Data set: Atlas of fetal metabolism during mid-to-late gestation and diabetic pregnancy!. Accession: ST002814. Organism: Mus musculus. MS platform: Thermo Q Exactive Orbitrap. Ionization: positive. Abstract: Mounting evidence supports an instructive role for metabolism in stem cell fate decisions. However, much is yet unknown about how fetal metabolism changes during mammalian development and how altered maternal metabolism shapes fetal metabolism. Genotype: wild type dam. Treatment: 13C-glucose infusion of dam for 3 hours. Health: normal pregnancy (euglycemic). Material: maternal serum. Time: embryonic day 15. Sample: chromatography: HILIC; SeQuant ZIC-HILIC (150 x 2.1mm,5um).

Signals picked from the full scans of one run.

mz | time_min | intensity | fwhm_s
84.0809 | 11.83 | 7.2e4 | 14
325.1592 | 11.83 | 2.1e4 | 24
311.0341 | 11.83 | 1.6e4 | 41
289.0523 | 11.89 | 5.1e4 | 44
279.2016 | 11.89 | 3.0e4 | 24
345.0474 | 11.89 | 2.3e4 | 41
402.1628 | 11.89 | 2.2e4 | 47
383.1018 | 11.89 | 1.8e4 | 37
457.1391 | 11.89 | 1.5e4 | 34
147.1251 | 11.94 | 1.4e5 | 24
147.1006 | 11.94 | 1.2e5 | 14
147.0971 | 11.94 | 8.8e4 | 27
361.1201 | 11.94 | 5.6e4 | 34
204.1336 | 11.94 | 2.6e4 | 24
380.1807 | 11.94 | 2.3e4 | 34
527.2489 | 11.94 | 1.9e4 | 30
372.2146 | 11.94 | 1.8e4 | 24
511.1517 | 11.94 | 1.7e4 | 24
474.1709 | 11.94 | 1.3e4 | 23
595.1255 | 11.94 | 1.2e4 | 27
84.0811 | 12.00 | 2.3e5 | 27
185.0680 | 12.00 | 2.0e5 | 30
267.0705 | 12.00 | 7.8e4 | 41
246.1803 | 12.00 | 7.3e4 | 27
483.2857 | 12.00 | 4.0e4 | 20
609.3847 | 12.00 | 2.8e4 | 23
505.2675 | 12.00 | 2.3e4 | 30
74.0236 | 12.00 | 2.3e4 | 54
555.1336 | 12.00 | 2.2e4 | 34
391.1836 | 12.00 | 2.1e4 | 27
561.2559 | 12.00 | 1.7e4 | 17
353.1545 | 12.00 | 1.4e4 | 23
415.2006 | 12.00 | 1.1e4 | 17
158.0958 | 12.00 | 1.0e4 | 76
548.2674 | 12.00 | 9.4e3 | 17
337.1807 | 12.06 | 2.3e5 | 30
147.0884 | 12.06 | 2.0e5 | 20
129.1020 | 12.06 | 1.7e5 | 27
147.1376 | 12.06 | 1.3e5 | 24
359.1625 | 12.06 | 1.0e5 | 37
207.0499 | 12.06 | 6.4e4 | 41
475.1674 | 12.06 | 6.2e4 | 30
435.1575 | 12.06 | 5.3e4 | 30
413.1751 | 12.06 | 3.5e4 | 27
130.0474 | 12.06 | 3.4e4 | 24
340.1885 | 12.06 | 3.4e4 | 30
192.0794 | 12.06 | 3.0e4 | 41
463.2800 | 12.06 | 2.9e4 | 20
130.0911 | 12.06 | 2.5e4 | 23
631.3660 | 12.06 | 2.4e4 | 17
515.1596 | 12.06 | 2.0e4 | 27
169.0866 | 12.06 | 1.9e4 | 31
375.1364 | 12.06 | 1.7e4 | 34
331.1725 | 12.06 | 1.5e4 | 23
143.0811 | 12.06 | 1.4e4 | 352
118.0684 | 12.06 | 1.4e4 | 212
101.1074 | 12.06 | 1.3e4 | 20
111.0917 | 12.06 | 1.2e4 | 24
139.1114 | 12.06 | 1.1e4 | 34
581.2480 | 12.06 | 1.1e4 | 20
269.0960 | 12.06 | 1.1e4 | 17
449.0205 | 12.06 | 1.0e4 | 34
147.0631 | 12.11 | 2.4e5 | 24
147.1350 | 12.11 | 1.4e5 | 40
257.1521 | 12.11 | 9.8e4 | 58
130.1020 | 12.11 | 4.0e4 | 27
413.1631 | 12.11 | 3.4e4 | 34
112.0756 | 12.11 | 2.9e4 | 27
447.0318 | 12.11 | 2.8e4 | 37
169.1179 | 12.11 | 2.6e4 | 30
347.0728 | 12.11 | 2.6e4 | 41
317.2170 | 12.11 | 2.3e4 | 31
397.1902 | 12.11 | 1.9e4 | 20
131.0830 | 12.11 | 1.8e4 | 17
335.1854 | 12.11 | 1.8e4 | 23
130.0496 | 12.11 | 1.6e4 | 270
273.0673 | 12.11 | 1.6e4 | 34
351.0443 | 12.11 | 1.5e4 | 54
190.0492 | 12.11 | 1.4e4 | 359
156.1014 | 12.11 | 1.4e4 | 270
293.3511 | 12.11 | 1.3e4 | 20
170.0909 | 12.11 | 1.3e4 | 27
157.0968 | 12.11 | 8.8e3 | 106
174.1232 | 12.17 | 4.4e4 | 27
169.0370 | 12.17 | 2.0e4 | 33
525.0088 | 12.17 | 1.5e4 | 27
493.1780 | 12.17 | 1.5e4 | 27
416.0262 | 12.17 | 1.4e4 | 41
673.2263 | 12.17 | 1.1e4 | 74
111.0553 | 12.17 | 9.9e3 | 119
369.0545 | 12.23 | 4.3e4 | 41
173.1089 | 12.23 | 4.3e4 | 44
207.0913 | 12.23 | 2.6e4 | 47
130.1252 | 12.23 | 2.4e4 | 30
225.0894 | 12.23 | 2.1e4 | 34
169.1531 | 12.23 | 2.1e4 | 34
363.0449 | 12.23 | 1.7e4 | 84
615.1187 | 12.23 | 1.7e4 | 23
195.0908 | 12.23 | 1.4e4 | 34
431.0099 | 12.23 | 1.2e4 | 47
469.0134 | 12.28 | 3.0e4 | 57
212.1044 | 12.28 | 2.7e4 | 54
212.0634 | 12.34 | 3.0e4 | 23
128.0704 | 12.34 | 1.7e4 | 154
285.0681 | 12.34 | 1.6e4 | 67
171.1371 | 12.34 | 1.2e4 | 51
331.0431 | 12.34 | 1.0e4 | 95
175.1063 | 12.39 | 8.6e4 | 37
321.2231 | 12.39 | 2.0e4 | 20
304.2469 | 12.39 | 1.5e4 | 240
166.0858 | 12.39 | 1.1e4 | 229
343.2049 | 12.45 | 8.4e4 | 27
175.1308 | 12.45 | 6.6e4 | 30
539.2977 | 12.45 | 2.4e4 | 13
177.1114 | 12.45 | 2.3e4 | 105
157.1080 | 12.45 | 1.7e4 | 33
174.1119 | 12.45 | 1.6e4 | 285
371.2109 | 12.50 | 2.0e5 | 20
219.0820 | 12.50 | 1.6e5 | 33
178.1283 | 12.50 | 7.2e4 | 37
365.1869 | 12.50 | 7.0e4 | 23
70.0650 | 12.50 | 6.5e4 | 33
213.0740 | 12.50 | 6.3e4 | 30
295.0765 | 12.50 | 6.0e4 | 30
179.0630 | 12.50 | 2.9e4 | 333
201.1151 | 12.50 | 2.8e4 | 27
317.0584 | 12.50 | 2.6e4 | 30
523.3397 | 12.50 | 2.4e4 | 13
223.0958 | 12.50 | 1.9e4 | 96
368.1946 | 12.50 | 1.5e4 | 23
200.1830 | 12.50 | 1.1e4 | 177
158.0919 | 12.56 | 2.0e5 | 33
219.1079 | 12.56 | 1.3e5 | 26
130.0972 | 12.56 | 4.8e4 | 33
393.1925 | 12.56 | 3.2e4 | 23
235.0556 | 12.56 | 2.6e4 | 30
545.3218 | 12.56 | 2.4e4 | 13
469.1876 | 12.56 | 2.3e4 | 17
475.0374 | 12.56 | 2.0e4 | 30
235.0972 | 12.56 | 1.7e4 | 23
389.1260 | 12.56 | 1.6e4 | 20
73.0632 | 12.56 | 1.4e4 | 40
280.1612 | 12.56 | 1.1e4 | 236
379.0502 | 12.56 | 9.8e3 | 27
175.1789 | 12.61 | 2.8e5 | 27
175.1499 | 12.61 | 1.5e5 | 26
175.1247 | 12.61 | 1.5e5 | 26
179.0899 | 12.61 | 3.1e4 | 30
176.0915 | 12.61 | 1.9e4 | 190
180.0736 | 12.61 | 1.5e4 | 20
212.1359 | 12.61 | 1.4e4 | 51
391.0509 | 12.61 | 1.3e4 | 20
387.1684 | 12.61 | 1.1e4 | 17
313.0740 | 12.61 | 1.1e4 | 20
101.0711 | 12.61 | 9.6e3 | 205
175.1454 | 12.67 | 2.0e5 | 30
175.1022 | 12.67 | 9.8e4 | 37
175.1286 | 12.67 | 9.5e4 | 37
175.0853 | 12.67 | 7.3e4 | 37
175.1331 | 12.67 | 7.1e4 | 37
212.1047 | 12.67 | 3.1e4 | 33
408.1869 | 12.67 | 2.0e4 | 30
146.0807 | 12.67 | 1.9e4 | 309
168.1225 | 12.67 | 1.3e4 | 273
175.1034 | 12.72 | 1.0e5 | 23
212.0600 | 12.72 | 4.0e4 | 71
253.0953 | 12.72 | 2.3e4 | 44
151.0960 | 12.72 | 1.5e4 | 362
212.0735 | 12.72 | 1.4e4 | 24
259.0743 | 12.72 | 1.2e4 | 20
279.1004 | 12.72 | 1.1e4 | 229
128.1068 | 12.72 | 1.1e4 | 178
204.1223 | 12.72 | 1.0e4 | 229
186.1063 | 12.72 | 8.6e3 | 185
175.0555 | 12.78 | 2.5e5 | 34
175.1357 | 12.78 | 7.9e4 | 20
231.0683 | 12.78 | 3.4e4 | 57
290.2677 | 12.78 | 1.1e4 | 223
432.2361 | 12.78 | 1.1e4 | 226
240.1414 | 12.84 | 2.7e4 | 368
188.1276 | 12.84 | 2.2e4 | 382
141.0905 | 12.84 | 1.3e4 | 243
193.1329 | 12.84 | 1.2e4 | 110
194.1380 | 12.84 | 1.2e4 | 243
212.1151 | 12.84 | 1.1e4 | 30
111.0553 | 12.84 | 8.5e3 | 213
189.2022 | 12.89 | 4.5e4 | 27
189.1425 | 12.89 | 3.4e4 | 17
189.1269 | 12.89 | 3.4e4 | 27
212.1745 | 12.89 | 3.3e4 | 47
400.2210 | 12.89 | 2.8e4 | 24
189.1226 | 12.89 | 1.6e4 | 34
189.1516 | 12.89 | 1.3e4 | 24
309.0923 | 12.89 | 9.7e3 | 34
158.0959 | 12.89 | 9.0e3 | 213
401.2460 | 12.89 | 8.6e3 | 196
211.1159 | 12.95 | 8.0e4 | 34
190.1311 | 12.95 | 6.8e4 | 30
144.1127 | 12.95 | 3.5e4 | 24
233.0977 | 12.95 | 2.0e4 | 27
146.9799 | 12.95 | 1.7e4 | 271
174.1272 | 12.95 | 1.0e4 | 210
172.1074 | 12.95 | 9.7e3 | 24
220.1814 | 12.95 | 7.6e3 | 196
189.0642 | 13.01 | 4.6e4 | 24
147.0943 | 13.01 | 1.8e4 | 20
189.0981 | 13.01 | 1.7e4 | 14
189.1461 | 13.01 | 1.4e4 | 57
139.1113 | 13.01 | 8.5e3 | 196
192.1668 | 13.01 | 8.3e3 | 140
284.2936 | 13.01 | 7.4e3 | 199
207.1236 | 13.01 | 6.9e3 | 193
189.1631 | 13.06 | 5.1e4 | 27
189.1030 | 13.06 | 2.5e4 | 13
171.1372 | 13.06 | 1.4e4 | 178
212.0524 | 13.06 | 1.2e4 | 44
390.9623 | 13.06 | 8.2e3 | 84
201.1589 | 13.06 | 8.0e3 | 203
189.1072 | 13.12 | 4.0e4 | 27
212.1299 | 13.12 | 3.6e4 | 34
172.0963 | 13.12 | 1.3e4 | 362
157.0967 | 13.12 | 1.0e4 | 209
280.9340 | 13.12 | 8.2e3 | 69
320.9262 | 13.12 | 7.8e3 | 73
416.0261 | 13.12 | 7.7e3 | 87
357.9715 | 13.12 | 7.2e3 | 63
235.1166 | 13.12 | 6.9e3 | 186
144.9817 | 13.18 | 4.0e4 | 228
212.0624 | 13.18 | 3.4e4 | 24
396.9142 | 13.18 | 2.6e4 | 150
189.0672 | 13.18 | 2.1e4 | 24
318.9374 | 13.18 | 2.0e4 | 154
246.9214 | 13.18 | 8.3e3 | 189
500.8877 | 13.18 | 6.4e3 | 28
202.1065 | 13.18 | 6.0e3 | 186
180.1013 | 13.18 | 5.7e3 | 165
673.2260 | 13.23 | 6.3e3 | 74
193.9877 | 13.23 | 5.8e3 | 27
175.1816 | 13.29 | 4.6e4 | 14
391.9589 | 13.29 | 2.8e4 | 111
313.9819 | 13.29 | 2.6e4 | 143
332.0525 | 13.29 | 1.0e4 | 157
324.8974 | 13.29 | 8.9e3 | 101
173.0804 | 13.29 | 8.5e3 | 193
338.8827 | 13.29 | 6.1e3 | 77
117.1386 | 13.29 | 5.9e3 | 176
196.1173 | 13.29 | 5.6e3 | 17
147.0760 | 13.34 | 2.6e4 | 204
244.9318 | 13.34 | 1.8e4 | 132
158.0807 | 13.34 | 1.7e4 | 358
142.0859 | 13.34 | 1.3e4 | 243
257.1483 | 13.34 | 1.3e4 | 56
159.0759 | 13.34 | 1.0e4 | 203
395.9180 | 13.34 | 9.0e3 | 73
302.9158 | 13.34 | 8.3e3 | 101
185.1166 | 13.34 | 7.3e3 | 193
365.2053 | 13.34 | 6.8e3 | 169
344.8906 | 13.34 | 6.4e3 | 73
243.9355 | 13.34 | 5.9e3 | 21
400.8860 | 13.40 | 2.7e4 | 168
295.9718 | 13.40 | 1.2e4 | 94
402.8736 | 13.40 | 9.7e3 | 77
399.8893 | 13.40 | 6.6e3 | 158
332.1839 | 13.40 | 6.5e3 | 172
198.1484 | 13.40 | 5.9e3 | 105
200.1276 | 13.40 | 5.6e3 | 169
158.9215 | 13.46 | 1.2e4 | 186
300.9271 | 13.46 | 9.9e3 | 76
262.9428 | 13.46 | 7.8e3 | 119
177.0541 | 13.46 | 6.0e3 | 176
238.0007 | 13.46 | 4.6e3 | 28
322.9089 | 13.52 | 2.7e4 | 168
176.9610 | 13.52 | 1.3e4 | 157
434.0366 | 13.52 | 8.6e3 | 140
321.9124 | 13.52 | 6.9e3 | 161
91.0538 | 13.52 | 5.2e3 | 159
253.1789 | 13.52 | 4.7e3 | 78
167.1061 | 13.58 | 7.3e3 | 193
118.0515 | 13.58 | 6.7e3 | 28
117.1022 | 13.58 | 6.5e3 | 186
201.1229 | 13.58 | 6.0e3 | 138
198.1118 | 13.58 | 5.5e3 | 99
215.1018 | 13.58 | 4.4e3 | 39
246.1326 | 13.63 | 9.9e3 | 199
112.0757 | 13.63 | 5.8e3 | 162
138.0546 | 13.63 | 5.3e3 | 28
257.9317 | 13.70 | 2.1e5 | 42
262.8871 | 13.70 | 7.3e4 | 42
274.9582 | 13.70 | 7.0e4 | 42
279.9136 | 13.70 | 4.1e4 | 42
434.8901 | 13.70 | 3.3e4 | 35
198.9427 | 13.70 | 1.3e4 | 168
439.8458 | 13.70 | 1.3e4 | 32
212.0735 | 13.70 | 1.1e4 | 39
300.8428 | 13.70 | 9.1e3 | 32
325.8952 | 13.70 | 9.1e3 | 42
444.8010 | 13.70 | 6.2e3 | 21
212.0688 | 13.70 | 6.1e3 | 21
168.0957 | 13.70 | 5.3e3 | 148
401.8856 | 13.70 | 5.3e3 | 85
150.1201 | 13.70 | 5.1e3 | 53
382.1988 | 13.70 | 5.0e3 | 53
76.0397 | 13.75 | 4.9e4 | 185
284.8690 | 13.75 | 3.6e4 | 46
212.1049 | 13.75 | 2.6e4 | 109
417.8634 | 13.75 | 1.8e4 | 25
136.0423 | 13.75 | 1.8e4 | 180
212.1165 | 13.75 | 1.0e4 | 32
306.8508 | 13.75 | 9.7e3 | 46
212.0773 | 13.75 | 8.6e3 | 74
278.8609 | 13.75 | 8.4e3 | 35
469.0189 | 13.75 | 5.9e3 | 28
135.0801 | 13.75 | 5.4e3 | 21
187.0959 | 13.75 | 4.5e3 | 53
315.0785 | 13.81 | 1.4e5 | 77
308.0896 | 13.81 | 3.3e4 | 119
230.9895 | 13.81 | 1.1e4 | 102
118.0516 | 13.81 | 6.6e3 | 21
251.0687 | 13.81 | 5.6e3 | 71
115.0946 | 13.81 | 5.5e3 | 162
166.0970 | 13.81 | 5.5e3 | 53
150.0262 | 13.81 | 4.7e3 | 81
337.8976 | 13.87 | 1.5e5 | 35
354.9241 | 13.87 | 1.0e5 | 35
215.0154 | 13.87 | 9.2e4 | 143
364.8349 | 13.87 | 3.6e4 | 39
105.0740 | 13.87 | 2.0e4 | 229
386.8165 | 13.87 | 1.1e4 | 39
342.2008 | 13.87 | 7.9e3 | 109
331.0008 | 13.87 | 5.3e3 | 39
262.9059 | 13.87 | 4.6e3 | 53
212.1272 | 13.93 | 4.4e4 | 83
359.8795 | 13.93 | 4.3e4 | 39
342.8530 | 13.93 | 4.2e4 | 35
244.1896 | 13.93 | 9.3e3 | 193
104.0824 | 13.93 | 6.3e3 | 130
134.0807 | 13.93 | 5.5e3 | 127
211.0636 | 13.93 | 5.1e3 | 28
193.9877 | 13.93 | 5.0e3 | 32
212.1374 | 13.99 | 9.3e3 | 56
161.0916 | 13.99 | 4.6e3 | 35
169.0854 | 13.99 | 4.6e3 | 14
212.0613 | 14.05 | 3.8e4 | 77
315.1570 | 14.05 | 2.4e4 | 177
173.1164 | 14.05 | 7.7e3 | 193
118.0506 | 14.05 | 6.9e3 | 124
196.1173 | 14.05 | 4.5e3 | 28
215.1569 | 14.05 | 4.4e3 | 18
172.1690 | 14.05 | 4.4e3 | 28
191.1272 | 14.05 | 4.3e3 | 28
279.0923 | 14.05 | 3.7e3 | 25
218.0253 | 14.11 | 5.2e3 | 46
216.1223 | 14.11 | 5.0e3 | 21
354.0344 | 14.17 | 8.6e3 | 186
81.0174 | 14.22 | 6.7e3 | 166
113.0597 | 14.22 | 4.6e3 | 57
212.1774 | 14.29 | 3.1e4 | 39
242.1570 | 14.29 | 5.1e3 | 39
154.0857 | 14.29 | 4.8e3 | 14
145.0491 | 14.29 | 4.3e3 | 18
253.9662 | 14.34 | 4.2e3 | 14
84.0447 | 14.40 | 4.1e3 | 18
272.0318 | 14.40 | 3.7e3 | 25
170.1170 | 14.46 | 1.3e4 | 209
218.1379 | 14.46 | 6.6e3 | 183
104.0425 | 14.46 | 6.5e3 | 127
236.1119 | 14.46 | 4.5e3 | 35
204.1590 | 14.46 | 4.5e3 | 35
212.1282 | 14.52 | 3.8e4 | 105
220.9245 | 14.52 | 2.7e4 | 183
171.0527 | 14.52 | 5.9e3 | 127
262.1230 | 14.52 | 5.3e3 | 46
174.1484 | 14.52 | 4.2e3 | 42
212.1109 | 14.58 | 7.0e3 | 134
104.0594 | 14.64 | 6.0e3 | 113
181.0894 | 14.64 | 4.6e3 | 28
212.1347 | 14.70 | 8.9e3 | 39
199.9969 | 14.70 | 6.2e3 | 151
395.9179 | 14.70 | 4.9e3 | 32
390.0112 | 14.70 | 4.7e3 | 28
286.2001 | 14.70 | 4.6e3 | 77
238.0007 | 14.70 | 4.2e3 | 46
212.0859 | 14.76 | 3.5e4 | 239
212.0731 | 14.76 | 1.1e4 | 42
427.9303 | 14.76 | 6.9e3 | 102
377.9235 | 14.76 | 6.6e3 | 88
308.9984 | 14.76 | 6.5e3 | 88
334.9597 | 14.76 | 6.4e3 | 85
376.9360 | 14.76 | 6.2e3 | 92
334.9103 | 14.76 | 4.0e3 | 46
216.0472 | 14.81 | 1.1e4 | 138
352.9359 | 14.81 | 7.4e3 | 113
212.0774 | 14.81 | 6.9e3 | 95
251.9923 | 14.81 | 4.9e3 | 42
278.2104 | 14.81 | 4.7e3 | 21
212.1744 | 14.87 | 3.1e4 | 74
545.9965 | 14.87 | 1.1e4 | 99
352.9699 | 14.87 | 8.7e3 | 116
468.8525 | 14.87 | 4.8e3 | 39
104.0987 | 14.87 | 4.7e3 | 32
